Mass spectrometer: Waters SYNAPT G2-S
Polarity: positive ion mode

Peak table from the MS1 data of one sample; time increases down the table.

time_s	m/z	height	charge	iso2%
357	119.086	1.5e2	-	-
357	294.878	1.3e2	-	-
358	476.306	1.3e2	-	-
359	380.842	1.4e2	-	-
361	213.999	8.8e2	-	-
361	161.059	1.2e2	-	-
362	155.974	1.8e2	-	-
362	153.005	1.8e2	-	-
362	179.064	1.5e2	-	-
362	293.109	1.4e2	-	-
362	152.016	1.0e2	-	-
362	413.133	9.5e1	-	-
363	357.171	3.7e2	-	-
363	283.174	1.1e2	-	-
364	173.081	2.1e2	-	-
364	157.043	2.0e2	-	-
365	217.106	4.6e2	-	-
365	226.181	2.8e2	-	-
365	168.998	1.5e2	-	-
366	129.102	2.8e2	-	-
366	266.170	2.7e2	-	-
366	652.405	2.0e2	1	-
366	375.180	1.6e2	-	-
366	364.865	1.5e2	-	-
366	158.097	1.3e2	-	-
367	295.086	2.0e2	-	-
367	255.086	2.0e2	-	-
367	177.127	1.7e2	-	-
368	608.384	6.6e2	1	-
368	266.174	2.9e2	-	-
370	139.050	2.5e2	-	-
370	187.125	1.3e2	-	-
371	179.090	1.9e2	-	-
371	397.160	1.6e2	-	-
373	295.079	5.1e2	-	-
373	298.059	2.8e2	-	-
373	121.040	1.6e2	-	-
373	274.932	1.6e2	-	-
373	564.351	8.9e1	-	-
374	156.078	1.4e2	-	-
374	283.168	1.0e2	-	-
375	280.097	4.6e2	-	-
375	208.170	2.0e2	-	-
375	196.993	1.2e2	-	-
376	413.133	1.4e2	-	-
377	136.061	1.7e2	-	-
377	564.362	1.4e2	-	-
377	162.008	8.1e1	-	-
378	266.174	1.4e2	-	-
379	215.020	1.3e2	-	-
380	652.407	6.7e2	1	-
380	139.124	1.1e2	-	-
381	167.019	1.5e2	-	-
382	121.040	2.0e2	-	-
382	160.901	1.1e2	-	-
382	428.037	1.1e2	-	-
383	211.958	1.8e2	-	-
383	358.173	1.7e2	-	-
383	157.044	1.6e2	-	-
383	491.109	1.4e2	-	-
384	153.004	1.6e2	-	-
384	136.021	1.5e2	-	-
386	295.082	3.3e2	-	-
386	135.014	2.4e2	-	-
387	274.087	2.7e2	-	-
387	397.165	1.4e2	-	-
389	255.086	2.2e2	-	-
389	120.982	1.7e2	-	-
389	274.929	1.3e2	-	-
390	257.066	5.3e2	-	-
390	367.207	3.1e2	-	-
390	133.086	1.5e2	-	-
391	171.149	6.0e2	-	-
391	179.089	2.2e2	-	-
391	139.051	1.8e2	-	-
392	696.434	6.2e2	-	-
392	292.101	1.3e2	-	-
393	215.018	2.0e2	-	-
393	173.076	1.3e2	-	-
393	398.835	9.3e1	-	-
394	132.100	3.1e2	-	-
394	274.089	2.2e2	-	-
394	271.081	1.3e2	-	-
395	170.129	3.1e2	-	-
395	740.455	1.6e2	-	-
396	137.044	2.5e2	-	-
397	196.994	1.3e2	-	-
397	314.033	9.5e1	-	-
400	278.903	2.4e2	-	-
401	741.466	1.6e2	-	-
401	195.121	1.3e2	-	-
402	103.956	1.4e2	-	-
403	154.982	2.3e2	-	-
403	398.851	1.0e2	-	-
405	740.454	4.5e2	-	-
405	274.087	3.8e2	-	-
405	157.043	2.5e2	-	-
405	129.102	1.3e2	-	-
407	275.076	2.0e2	-	-
407	167.020	1.6e2	-	-
409	364.867	2.5e2	-	-
409	177.127	1.0e2	-	-
410	207.149	3.2e2	-	-
410	140.002	1.6e2	-	-
412	784.484	4.0e2	-	-
412	136.063	1.9e2	-	-
413	180.105	4.0e2	-	-
413	195.014	1.1e2	-	-
414	158.097	2.8e2	-	-
414	139.050	1.8e2	-	-
414	154.122	1.8e2	-	-
414	195.120	1.5e2	-	-
414	196.115	1.4e2	-	-
416	311.049	1.0e2	-	-
419	133.086	1.3e2	-	-
420	828.510	4.8e2	1	-
420	166.087	1.6e2	-	-
420	271.079	1.3e2	-	-
421	234.093	5.6e2	-	-
421	138.989	3.9e2	-	-
421	274.089	3.3e2	-	-
421	119.086	3.0e2	-	-
421	258.067	2.4e2	-	-
421	315.052	1.6e2	-	-
422	296.081	2.5e2	-	-
423	280.096	4.1e2	-	-
423	364.864	1.6e2	-	-
423	132.101	9.1e1	-	-
424	293.109	2.3e2	-	-
424	121.101	9.9e1	-	-
425	278.902	1.6e2	-	-
425	445.286	1.5e2	-	-
426	298.920	6.4e2	-	-
426	139.050	2.3e2	-	-
426	103.956	1.9e2	-	-
427	872.536	3.6e2	1	-
427	170.129	2.6e2	-	-
428	179.037	1.8e2	-	-
430	238.180	2.4e2	-	-
431	149.024	2.9e2	-	-
432	150.113	4.6e2	-	-
432	139.123	1.6e2	-	-
433	280.094	2.9e2	-	-
433	371.184	1.5e2	-	-
434	111.092	3.5e2	-	-
434	275.076	2.5e2	-	-
434	137.009	2.1e2	-	-
435	672.405	2.1e2	-	-
435	156.077	1.3e2	-	-
436	239.090	2.4e2	-	-
436	315.051	1.5e2	-	-
437	397.158	4.1e2	-	-
437	269.134	2.3e2	-	-
437	251.090	1.4e2	-	-
438	271.168	1.9e2	-	-
440	296.077	3.5e2	-	-
440	415.134	2.0e2	-	-
444	167.021	3.6e2	-	-
444	392.206	2.5e2	-	-
444	136.062	2.0e2	-	-
444	181.035	2.0e2	-	-
444	132.103	1.8e2	-	-
446	219.081	7.6e2	-	-
446	170.131	2.2e2	-	-
448	236.167	1.9e2	-	-
448	129.102	1.8e2	-	-
449	555.354	3.3e2	-	-
449	274.086	1.7e2	-	-
450	301.097	5.3e2	-	-
450	221.164	2.3e2	-	-
451	275.161	6.5e2	-	-
451	238.124	5.7e2	-	-
451	375.181	4.6e2	-	-
451	894.227	3.1e2	-	-
451	271.082	2.5e2	-	-
452	184.169	4.3e2	-	-
452	154.982	4.2e2	-	-
454	138.128	3.8e2	-	-
454	269.101	2.0e2	-	-
454	235.217	1.7e2	-	-
455	298.058	5.4e2	-	-
455	171.149	5.1e2	-	-
455	151.024	1.7e2	-	-
456	371.183	2.9e2	-	-
456	297.096	2.1e2	-	-
458	199.180	3.4e2	-	-
458	323.185	2.2e2	-	-
459	194.117	7.1e2	-	-
459	621.388	2.0e2	-	-
461	279.922	7.9e2	-	-
461	198.958	6.2e2	-	-
461	359.169	4.6e2	-	-
461	104.070	3.3e2	-	-
461	170.129	3.1e2	-	-
461	183.014	2.3e2	-	-
461	256.090	1.8e2	-	-
461	356.227	1.6e2	-	-
461	157.043	1.2e2	-	-
462	138.045	1.4e2	-	-
463	665.416	2.9e2	-	-
